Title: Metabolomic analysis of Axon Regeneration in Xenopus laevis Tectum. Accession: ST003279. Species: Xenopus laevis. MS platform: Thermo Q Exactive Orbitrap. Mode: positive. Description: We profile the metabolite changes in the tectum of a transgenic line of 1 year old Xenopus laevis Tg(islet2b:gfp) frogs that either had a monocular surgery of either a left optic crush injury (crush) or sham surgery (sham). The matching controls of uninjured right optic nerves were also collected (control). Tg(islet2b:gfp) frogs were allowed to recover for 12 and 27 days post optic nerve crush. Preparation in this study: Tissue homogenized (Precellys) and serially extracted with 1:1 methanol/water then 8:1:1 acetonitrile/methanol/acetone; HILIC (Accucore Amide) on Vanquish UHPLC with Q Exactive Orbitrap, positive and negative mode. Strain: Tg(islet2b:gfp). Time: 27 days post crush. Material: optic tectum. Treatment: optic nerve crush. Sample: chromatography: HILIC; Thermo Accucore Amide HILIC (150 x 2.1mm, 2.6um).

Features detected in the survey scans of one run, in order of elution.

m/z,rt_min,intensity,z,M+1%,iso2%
375.1610,2.37,5.7e4,-,-,-
425.2861,2.37,5.7e4,-,-,-
415.3019,2.37,5.6e4,-,-,-
242.2472,2.37,5.6e4,-,-,-
511.0840,2.37,5.6e4,-,-,-
438.3777,2.37,5.6e4,-,-,-
165.1383,2.37,5.6e4,-,-,-
416.2842,2.37,5.6e4,-,-,-
636.4148,2.37,5.6e4,-,-,-
774.5407,2.37,5.5e4,-,-,-
91.0545,2.37,5.5e4,-,-,-
173.1070,2.37,5.4e4,-,-,-
697.4515,2.37,5.4e4,-,-,-
755.4930,2.37,5.4e4,-,-,-
487.3592,2.37,5.4e4,-,-,-
220.0898,2.37,5.4e4,-,-,-
475.3020,2.37,5.3e4,-,-,-
356.3149,2.37,5.3e4,-,-,-
286.2733,2.37,5.2e4,-,-,-
851.4743,2.37,5.2e4,-,-,-
519.3281,2.37,5.1e4,-,-,-
194.1284,2.37,5.1e4,-,-,-
254.2835,2.37,5.1e4,-,-,-
477.3422,2.37,5.1e4,-,-,-
512.4144,2.37,5.1e4,-,-,-
764.5204,2.37,5.1e4,-,-,-
680.4409,2.37,5.1e4,-,-,-
157.1696,2.37,5.0e4,-,-,-
158.9637,2.37,5.0e4,-,-,-
336.2734,2.37,5.0e4,-,-,-
376.3563,2.37,5.0e4,-,-,-
198.0973,2.38,3.2e5,-,-,-
156.0418,2.38,1.5e5,-,-,-
215.1249,2.38,1.5e5,-,-,-
195.1223,2.38,1.1e5,-,-,-
226.9509,2.38,1.1e5,-,-,-
219.1486,2.38,8.5e4,-,-,-
255.1559,2.38,7.6e4,-,-,-
173.0780,2.38,6.7e4,-,-,-
120.0807,2.38,5.4e4,-,-,-
